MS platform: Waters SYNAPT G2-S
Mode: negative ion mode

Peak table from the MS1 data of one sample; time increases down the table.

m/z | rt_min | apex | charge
103.003 | 3.97 | 3.4e2 | -
201.021 | 4.05 | 2.2e3 | -
217.142 | 4.05 | 2.1e3 | -
457.199 | 4.05 | 1.2e3 | -
467.107 | 4.05 | 4.3e2 | -
528.111 | 4.05 | 3.6e2 | -
343.135 | 4.10 | 2.3e3 | -
334.128 | 4.10 | 2.1e3 | -
373.143 | 4.10 | 2.1e3 | -
451.151 | 4.10 | 2.0e3 | -
287.147 | 4.10 | 1.9e3 | -
285.168 | 4.10 | 1.3e3 | -
348.143 | 4.10 | 6.3e2 | -
473.157 | 4.10 | 3.7e2 | -
322.128 | 4.18 | 2.2e3 | -
540.201 | 4.18 | 2.1e3 | -
453.131 | 4.18 | 1.9e3 | -
269.136 | 4.18 | 7.0e2 | -
242.941 | 4.18 | 4.5e2 | -
316.943 | 4.18 | 4.4e2 | -
429.131 | 4.24 | 1.7e3 | -
471.215 | 4.24 | 1.1e3 | -
248.958 | 4.24 | 8.1e2 | -
180.972 | 4.24 | 5.1e2 | -
186.927 | 4.24 | 3.2e2 | -
431.220 | 4.32 | 1.9e3 | -
539.238 | 4.32 | 1.8e3 | 1
332.015 | 4.32 | 1.4e3 | -
495.176 | 4.38 | 2.2e3 | -
471.176 | 4.38 | 2.0e3 | -
421.105 | 4.38 | 1.6e3 | -
443.147 | 4.38 | 1.4e3 | -
479.182 | 4.38 | 9.4e2 | -
283.151 | 4.38 | 9.0e2 | -
265.141 | 4.38 | 9.0e2 | -
499.170 | 4.38 | 5.6e2 | -
417.206 | 4.38 | 3.6e2 | -
453.166 | 4.44 | 1.9e3 | -
441.131 | 4.44 | 1.0e3 | -
333.151 | 4.44 | 4.4e2 | -
473.165 | 4.44 | 3.5e2 | -
399.102 | 4.52 | 2.3e3 | -
377.174 | 4.52 | 2.2e3 | -
225.111 | 4.52 | 1.8e3 | -
411.120 | 4.52 | 1.7e3 | -
427.171 | 4.52 | 1.2e3 | -
415.190 | 4.52 | 1.2e3 | -
349.182 | 4.52 | 6.6e2 | -
473.179 | 4.52 | 3.8e2 | -
473.198 | 4.52 | 3.5e2 | -
409.147 | 4.52 | 3.3e2 | -
435.213 | 4.52 | 3.3e2 | -
412.199 | 4.58 | 1.2e3 | -
356.112 | 4.58 | 1.1e3 | -
320.149 | 4.58 | 1.1e3 | -
157.013 | 4.58 | 6.3e2 | -
199.133 | 4.58 | 5.0e2 | -
423.158 | 4.66 | 2.0e3 | -
277.163 | 4.66 | 9.1e2 | -
269.173 | 4.66 | 8.1e2 | -
407.130 | 4.66 | 8.0e2 | -
345.095 | 4.66 | 7.7e2 | -
209.116 | 4.66 | 6.6e2 | -
231.122 | 4.72 | 1.4e3 | -
223.096 | 4.72 | 1.4e3 | -
405.206 | 4.72 | 3.7e2 | -
498.195 | 4.72 | 3.2e2 | -
273.167 | 4.80 | 1.9e3 | -
305.011 | 4.80 | 6.9e2 | -
616.268 | 4.85 | 2.3e3 | -
617.094 | 4.85 | 1.8e3 | -
357.114 | 4.85 | 1.7e3 | -
405.107 | 4.85 | 1.7e3 | -
497.089 | 4.85 | 1.4e3 | -
269.098 | 4.85 | 9.1e2 | -
580.036 | 4.85 | 8.7e2 | -
753.278 | 4.85 | 7.4e2 | -
299.182 | 4.85 | 3.6e2 | -
485.065 | 4.91 | 1.9e3 | -
475.107 | 4.91 | 1.7e3 | -
475.193 | 4.91 | 1.3e3 | -
393.234 | 4.91 | 1.0e3 | -
512.050 | 4.91 | 9.5e2 | -
293.101 | 4.91 | 7.1e2 | -
459.214 | 4.91 | 2.8e2 | -
183.102 | 4.99 | 2.3e3 | -
137.097 | 4.99 | 1.8e3 | -
430.209 | 4.99 | 1.8e3 | -
181.087 | 4.99 | 1.3e3 | -
235.094 | 4.99 | 3.0e2 | -
377.080 | 5.05 | 2.3e3 | -
409.180 | 5.05 | 9.0e2 | -
289.882 | 5.05 | 7.6e2 | -
151.923 | 5.05 | 7.2e2 | -
146.960 | 5.05 | 7.0e2 | -
389.168 | 5.05 | 5.2e2 | -
378.913 | 5.05 | 3.6e2 | -
411.121 | 5.13 | 2.3e3 | -
447.179 | 5.13 | 1.8e3 | -
130.966 | 5.13 | 1.5e3 | -
225.111 | 5.13 | 1.2e3 | -
445.183 | 5.13 | 8.7e2 | -
347.203 | 5.13 | 8.5e2 | -
349.145 | 5.13 | 7.8e2 | -
505.224 | 5.13 | 3.3e2 | -
274.882 | 5.13 | 2.9e2 | -
360.137 | 5.13 | 2.3e2 | -
333.089 | 5.19 | 1.9e3 | -
149.060 | 5.19 | 9.5e2 | -
501.186 | 5.19 | 7.3e2 | -
257.174 | 5.19 | 6.4e2 | -
471.142 | 5.19 | 4.8e2 | -
224.060 | 5.19 | 3.9e2 | -
111.008 | 5.19 | 3.3e2 | -
102.957 | 5.19 | 2.5e2 | -
563.124 | 5.19 | 2.4e2 | -
403.154 | 5.27 | 1.7e3 | -
331.113 | 5.27 | 1.2e3 | -
387.233 | 5.27 | 7.4e2 | -
289.161 | 5.27 | 2.8e2 | -
567.063 | 5.33 | 2.1e3 | -
272.094 | 5.33 | 1.7e3 | -
635.048 | 5.33 | 6.8e2 | -
149.907 | 5.33 | 2.6e2 | -
322.166 | 5.33 | 2.5e2 | -
195.912 | 5.38 | 1.1e3 | -
242.941 | 5.38 | 8.9e2 | -
457.201 | 5.38 | 6.6e2 | -
243.878 | 5.38 | 6.6e2 | -
207.930 | 5.38 | 6.2e2 | -
339.863 | 5.38 | 3.5e2 | -
304.910 | 5.38 | 2.8e2 | -
481.237 | 5.46 | 2.0e3 | -
507.138 | 5.46 | 1.8e3 | -
239.901 | 5.46 | 1.7e3 | -
281.147 | 5.46 | 1.7e3 | -
248.958 | 5.46 | 1.7e3 | -
235.924 | 5.46 | 1.3e3 | -
205.085 | 5.46 | 9.9e2 | -
180.972 | 5.46 | 9.9e2 | -
101.941 | 5.46 | 9.5e2 | -
316.944 | 5.46 | 6.2e2 | -
177.090 | 5.46 | 4.8e2 | -
386.166 | 5.52 | 1.2e3 | -
397.853 | 5.52 | 3.4e2 | -
289.064 | 5.60 | 1.6e3 | -
274.109 | 5.60 | 1.6e3 | -
432.186 | 5.60 | 1.1e3 | -
207.101 | 5.60 | 6.5e2 | -
134.060 | 5.60 | 6.0e2 | -
365.192 | 5.60 | 4.5e2 | -
359.074 | 5.66 | 1.3e3 | -
451.115 | 5.74 | 2.1e3 | -
493.160 | 5.74 | 1.5e3 | -
453.129 | 5.80 | 2.0e3 | 1
181.085 | 5.80 | 1.3e3 | -
423.121 | 5.80 | 1.2e3 | -
332.149 | 5.80 | 5.9e2 | -
313.162 | 5.80 | 3.8e2 | -
391.154 | 5.85 | 2.1e3 | -
295.113 | 5.85 | 9.6e2 | -
515.200 | 5.85 | 8.6e2 | -
287.146 | 5.93 | 2.1e3 | -
265.142 | 5.93 | 1.4e3 | -
499.171 | 5.93 | 5.4e2 | -
259.152 | 5.99 | 1.9e3 | -
162.022 | 5.99 | 1.4e3 | -
477.128 | 5.99 | 8.4e2 | -
397.142 | 5.99 | 6.2e2 | -
429.132 | 6.07 | 2.3e3 | -
348.144 | 6.07 | 2.2e3 | -
457.163 | 6.07 | 1.6e3 | -
513.223 | 6.07 | 1.2e3 | -
449.231 | 6.07 | 9.8e2 | -
335.167 | 6.07 | 7.2e2 | -
211.096 | 6.07 | 6.6e2 | -
455.147 | 6.13 | 2.3e3 | -
479.143 | 6.13 | 1.3e3 | -
419.130 | 6.13 | 1.1e3 | -
325.124 | 6.13 | 7.4e2 | -
473.195 | 6.21 | 2.2e3 | -
357.149 | 6.21 | 2.1e3 | -
245.078 | 6.21 | 2.0e3 | -
360.180 | 6.21 | 1.6e3 | -
344.148 | 6.21 | 1.4e3 | -
462.279 | 6.21 | 1.3e3 | -
317.193 | 6.21 | 1.2e3 | -
360.142 | 6.21 | 9.9e2 | -
395.184 | 6.21 | 8.3e2 | -
519.234 | 6.21 | 8.1e2 | -
343.171 | 6.21 | 7.2e2 | -
372.143 | 6.21 | 4.9e2 | -
481.123 | 6.27 | 1.9e3 | -
525.223 | 6.27 | 1.6e3 | -
247.073 | 6.27 | 1.2e3 | -
459.178 | 6.27 | 1.1e3 | -
375.196 | 6.27 | 9.0e2 | -
463.210 | 6.27 | 8.4e2 | -
423.159 | 6.33 | 2.3e3 | -
465.167 | 6.33 | 1.8e3 | -
362.158 | 6.33 | 1.8e3 | -
392.197 | 6.33 | 1.4e3 | -
487.211 | 6.33 | 1.4e3 | -
447.180 | 6.33 | 1.3e3 | -
485.192 | 6.33 | 1.1e3 | -
307.150 | 6.42 | 2.1e3 | -
285.167 | 6.42 | 2.0e3 | -
257.174 | 6.42 | 1.6e3 | -
209.117 | 6.42 | 1.5e3 | -
471.156 | 6.42 | 1.3e3 | -
535.301 | 6.42 | 8.4e2 | -
237.147 | 6.42 | 6.9e2 | -
255.157 | 6.48 | 2.4e3 | -
103.003 | 6.48 | 2.0e3 | -
501.225 | 6.48 | 1.9e3 | -
311.146 | 6.48 | 1.9e3 | -
525.186 | 6.48 | 1.3e3 | -
157.014 | 6.48 | 1.2e3 | -
421.215 | 6.48 | 8.8e2 | -
331.207 | 6.48 | 6.3e2 | -
533.286 | 6.56 | 2.3e3 | -
375.161 | 6.56 | 2.3e3 | -
401.175 | 6.56 | 2.1e3 | -
547.205 | 6.56 | 2.1e3 | -
467.220 | 6.56 | 2.0e3 | -
299.146 | 6.56 | 1.8e3 | -
247.093 | 6.56 | 1.8e3 | -
475.246 | 6.56 | 1.5e3 | -
427.226 | 6.56 | 1.5e3 | -
369.186 | 6.56 | 1.3e3 | -
374.158 | 6.56 | 1.3e3 | -
327.213 | 6.56 | 9.7e2 | -
545.249 | 6.56 | 9.7e2 | -
474.232 | 6.56 | 8.3e2 | -
299.183 | 6.62 | 2.3e3 | -
795.324 | 6.62 | 2.0e3 | -
461.175 | 6.62 | 2.0e3 | -
211.133 | 6.62 | 1.9e3 | -
627.327 | 6.62 | 1.8e3 | -
368.111 | 6.62 | 1.7e3 | -
435.158 | 6.62 | 9.9e2 | -
362.195 | 6.62 | 8.3e2 | -
399.196 | 6.62 | 7.1e2 | -
231.049 | 6.70 | 2.1e3 | -
181.122 | 6.70 | 2.1e3 | -
364.175 | 6.70 | 1.8e3 | -
281.135 | 6.70 | 1.8e3 | -
376.174 | 6.70 | 1.8e3 | -
367.207 | 6.70 | 1.7e3 | -
325.161 | 6.70 | 1.2e3 | -
239.163 | 6.70 | 1.1e3 | -
309.167 | 6.70 | 1.0e3 | -
477.261 | 6.70 | 9.3e2 | -
343.208 | 6.70 | 9.3e2 | -
461.267 | 6.70 | 9.1e2 | -
385.217 | 6.70 | 6.8e2 | -
499.245 | 6.76 | 1.8e3 | 1
317.156 | 6.76 | 1.6e3 | -
449.171 | 6.76 | 1.5e3 | -
311.183 | 6.76 | 1.4e3 | -
502.264 | 6.76 | 7.4e2 | -
365.191 | 6.76 | 7.2e2 | -
523.209 | 6.76 | 6.0e2 | -
495.177 | 6.82 | 2.4e3 | -
462.278 | 6.82 | 2.2e3 | 1
519.308 | 6.82 | 2.0e3 | -
441.242 | 6.82 | 1.8e3 | -
321.166 | 6.82 | 1.7e3 | -
183.138 | 6.82 | 1.6e3 | -
429.241 | 6.82 | 1.5e3 | -
453.241 | 6.82 | 1.4e3 | -
327.177 | 6.82 | 1.0e3 | -
553.254 | 6.82 | 9.8e2 | -
329.193 | 6.82 | 9.7e2 | -
251.162 | 6.90 | 2.0e3 | -
339.177 | 6.90 | 1.8e3 | -
489.188 | 6.90 | 1.6e3 | -
351.176 | 6.90 | 1.6e3 | -
503.277 | 6.90 | 1.3e3 | -
390.189 | 6.90 | 1.2e3 | -
313.199 | 6.90 | 1.1e3 | -
487.282 | 6.90 | 9.2e2 | -
402.189 | 6.96 | 1.9e3 | -
417.241 | 6.96 | 1.2e3 | -
239.074 | 6.96 | 1.2e3 | -
371.238 | 6.96 | 1.0e3 | -
374.195 | 6.96 | 1.0e3 | -
357.150 | 6.96 | 9.1e2 | -
323.182 | 6.96 | 8.3e2 | -
295.152 | 6.96 | 7.7e2 | -
475.281 | 6.96 | 7.3e2 | -
517.291 | 7.04 | 2.0e3 | -
341.192 | 7.04 | 1.8e3 | -
281.618 | 7.04 | 1.7e3 | -
432.225 | 7.04 | 1.6e3 | -
495.250 | 7.04 | 1.6e3 | -
584.222 | 7.04 | 1.2e3 | -
353.192 | 7.04 | 1.0e3 | -
379.190 | 7.04 | 9.4e2 | -
451.226 | 7.04 | 8.8e2 | -
543.269 | 7.04 | 7.8e2 | -
457.236 | 7.10 | 1.9e3 | -
501.261 | 7.10 | 1.7e3 | -
263.123 | 7.10 | 1.3e3 | -
443.256 | 7.10 | 1.2e3 | -
193.122 | 7.10 | 1.1e3 | -
339.213 | 7.10 | 8.2e2 | -
489.224 | 7.18 | 2.3e3 | -
343.171 | 7.18 | 2.2e3 | -
195.138 | 7.18 | 2.0e3 | -
433.237 | 7.18 | 2.0e3 | -
323.145 | 7.18 | 2.0e3 | -
267.157 | 7.18 | 1.4e3 | -
325.198 | 7.18 | 1.3e3 | -
419.258 | 7.18 | 1.2e3 | -
479.256 | 7.18 | 1.2e3 | -
501.299 | 7.18 | 1.1e3 | -
393.166 | 7.18 | 7.6e2 | -
246.063 | 7.18 | 6.6e2 | -
531.307 | 7.18 | 5.9e2 | -
541.291 | 7.18 | 5.2e2 | -
289.139 | 7.18 | 5.1e2 | -
431.257 | 7.24 | 1.2e3 | -
455.257 | 7.24 | 1.2e3 | 1
349.196 | 7.24 | 6.6e2 | -
355.207 | 7.24 | 5.9e2 | -
235.924 | 7.24 | 5.8e2 | -
449.123 | 7.24 | 5.6e2 | -
351.159 | 7.30 | 2.3e3 | 1
239.082 | 7.30 | 2.0e3 | -
277.139 | 7.30 | 1.6e3 | -
457.272 | 7.30 | 1.3e3 | -
357.186 | 7.30 | 5.8e2 | -
469.273 | 7.38 | 1.7e3 | -
447.251 | 7.38 | 1.4e3 | -
459.252 | 7.38 | 1.3e3 | -
433.274 | 7.38 | 1.0e3 | -
609.351 | 7.38 | 9.0e2 | -
491.312 | 7.38 | 7.6e2 | -
197.154 | 7.38 | 6.7e2 | -
515.314 | 7.38 | 3.4e2 | -
146.960 | 7.38 | 3.3e2 | -
329.230 | 7.38 | 3.3e2 | -
353.195 | 7.44 | 2.0e3 | -
469.236 | 7.44 | 1.8e3 | -
328.155 | 7.44 | 1.7e3 | -
611.366 | 7.44 | 1.5e3 | -
445.273 | 7.44 | 1.0e3 | -
321.205 | 7.44 | 8.5e2 | -
481.274 | 7.44 | 8.4e2 | -
393.185 | 7.44 | 8.3e2 | -
341.228 | 7.44 | 5.6e2 | -
209.153 | 7.52 | 2.1e3 | -
269.173 | 7.52 | 1.6e3 | -
335.181 | 7.52 | 1.5e3 | -
279.157 | 7.52 | 1.3e3 | -
493.235 | 7.52 | 1.2e3 | -
503.313 | 7.52 | 1.2e3 | -
275.123 | 7.52 | 1.1e3 | -
281.173 | 7.52 | 9.0e2 | -
471.287 | 7.52 | 7.6e2 | -
517.293 | 7.52 | 6.6e2 | -
361.182 | 7.52 | 6.6e2 | -
371.202 | 7.52 | 6.4e2 | -
352.219 | 7.52 | 5.0e2 | -
389.193 | 7.52 | 4.7e2 | -
537.260 | 7.52 | 4.0e2 | -
225.068 | 7.57 | 2.0e3 | -
347.202 | 7.57 | 1.1e3 | -
114.934 | 7.57 | 8.7e2 | -
481.270 | 7.57 | 8.5e2 | -
337.199 | 7.57 | 7.0e2 | -
381.185 | 7.57 | 6.4e2 | -
461.269 | 7.57 | 4.3e2 | -
235.168 | 7.57 | 3.8e2 | -
377.189 | 7.57 | 3.2e2 | -
397.180 | 7.65 | 2.1e3 | -
425.249 | 7.65 | 1.9e3 | -
473.266 | 7.65 | 1.5e3 | -
459.288 | 7.65 | 6.7e2 | -
441.168 | 7.65 | 6.0e2 | -
513.299 | 7.65 | 5.9e2 | -
470.276 | 7.65 | 5.6e2 | -
211.169 | 7.65 | 5.4e2 | -
394.187 | 7.65 | 3.6e2 | -
393.221 | 7.65 | 2.1e2 | -
257.173 | 7.71 | 2.3e3 | -
351.215 | 7.71 | 1.6e3 | -
489.206 | 7.71 | 1.3e3 | -
305.172 | 7.71 | 7.3e2 | -
472.289 | 7.71 | 3.1e2 | -
485.304 | 7.71 | 2.4e2 | -
315.250 | 7.77 | 1.4e3 | -
359.202 | 7.77 | 1.1e3 | -
379.207 | 7.77 | 9.6e2 | -
365.189 | 7.77 | 4.9e2 | -
283.188 | 7.77 | 4.2e2 | -
150.915 | 7.77 | 4.1e2 | -
271.190 | 7.77 | 2.9e2 | -
240.908 | 7.77 | 2.9e2 | -
